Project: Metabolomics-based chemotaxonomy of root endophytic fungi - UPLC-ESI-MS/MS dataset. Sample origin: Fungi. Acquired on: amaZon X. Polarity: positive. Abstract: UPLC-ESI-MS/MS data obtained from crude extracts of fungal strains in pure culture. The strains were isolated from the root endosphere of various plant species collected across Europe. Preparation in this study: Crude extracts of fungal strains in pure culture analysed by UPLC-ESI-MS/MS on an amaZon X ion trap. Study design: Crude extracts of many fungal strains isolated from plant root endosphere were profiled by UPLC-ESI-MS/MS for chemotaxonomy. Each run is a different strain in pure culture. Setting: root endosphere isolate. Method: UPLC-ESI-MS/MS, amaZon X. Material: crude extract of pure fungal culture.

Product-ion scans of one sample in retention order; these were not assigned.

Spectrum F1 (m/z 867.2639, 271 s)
1. 412.177;27.1
2. 413.138;15.9
3. 414.122;13.4
4. 415.170;6.8
5. 720.381;97.7
6. 720.638;11.6
7. 721.393;74.6
8. 722.401;100.0
9. 723.447;28.6
10. 850.451;5.3

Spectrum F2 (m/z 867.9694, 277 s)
1. 396.131;2.5
2. 398.155;2.9
3. 414.109;27.0
4. 415.131;10.6
5. 576.333;2.9
6. 722.425;100.0
7. 723.374;46.0
8. 723.610;2.8
9. 724.421;16.2
10. 850.432;3.9

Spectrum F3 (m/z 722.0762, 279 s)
1. 391.945;5.5
2. 412.116;10.2
3. 414.109;46.1
4. 415.049;11.0
5. 574.279;7.1
6. 576.232;100.0
7. 576.387;16.5
8. 577.299;38.5
9. 704.399;6.6
10. 720.439;19.6

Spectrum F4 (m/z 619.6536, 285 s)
1. 341.051;10.0
2. 341.984;2.3
3. 468.100;100.0
4. 468.378;3.6
5. 469.088;27.6
6. 470.115;2.7

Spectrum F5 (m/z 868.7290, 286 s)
1. 396.143;6.6
2. 414.127;21.0
3. 415.061;5.2
4. 722.431;49.6
5. 723.426;34.7
6. 724.364;10.4
7. 850.464;100.0
8. 850.766;9.8
9. 851.488;54.7
10. 852.488;14.5

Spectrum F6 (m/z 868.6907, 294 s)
1. 397.068;9.3
2. 398.132;7.6
3. 706.502;9.0
4. 707.415;7.7
5. 722.299;16.2
6. 723.331;9.2
7. 850.476;100.0
8. 851.495;49.8
9. 852.444;9.6
10. 866.470;12.1

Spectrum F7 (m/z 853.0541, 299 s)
1. 380.174;2.7
2. 398.175;30.2
3. 399.164;13.8
4. 561.305;3.1
5. 706.465;100.0
6. 706.675;4.0
7. 707.435;82.3
8. 707.761;2.2
9. 708.421;20.1
10. 709.370;3.1

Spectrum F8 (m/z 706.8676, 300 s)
1. 380.191;5.5
2. 398.160;35.7
3. 399.131;11.1
4. 560.286;100.0
5. 561.278;30.4
6. 561.588;2.3
7. 562.276;8.7

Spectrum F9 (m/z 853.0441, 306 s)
1. 366.133;2.2
2. 380.243;2.0
3. 398.180;28.7
4. 399.202;13.3
5. 400.201;3.0
6. 706.466;100.0
7. 707.393;69.8
8. 707.678;4.1
9. 708.410;16.8
10. 709.401;2.6

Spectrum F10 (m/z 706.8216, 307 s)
1. 366.151;2.7
2. 380.050;5.7
3. 381.099;2.9
4. 398.150;42.1
5. 399.139;12.6
6. 560.285;100.0
7. 561.271;41.6
8. 562.314;7.0

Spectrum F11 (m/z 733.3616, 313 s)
1. 227.084;52.7
2. 331.678;49.1
3. 523.178;45.3
4. 532.025;75.5
5. 576.022;100.0
6. 587.846;53.8
7. 620.997;55.7
8. 622.459;45.9
9. 624.647;43.9
10. 716.146;61.2

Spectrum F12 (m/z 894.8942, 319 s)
1. 398.205;35.2
2. 398.972;33.6
3. 706.451;100.0
4. 707.359;69.5
5. 735.623;37.4
6. 748.420;50.6
7. 749.338;98.6
8. 783.273;29.8
9. 834.406;67.0
10. 835.551;75.3
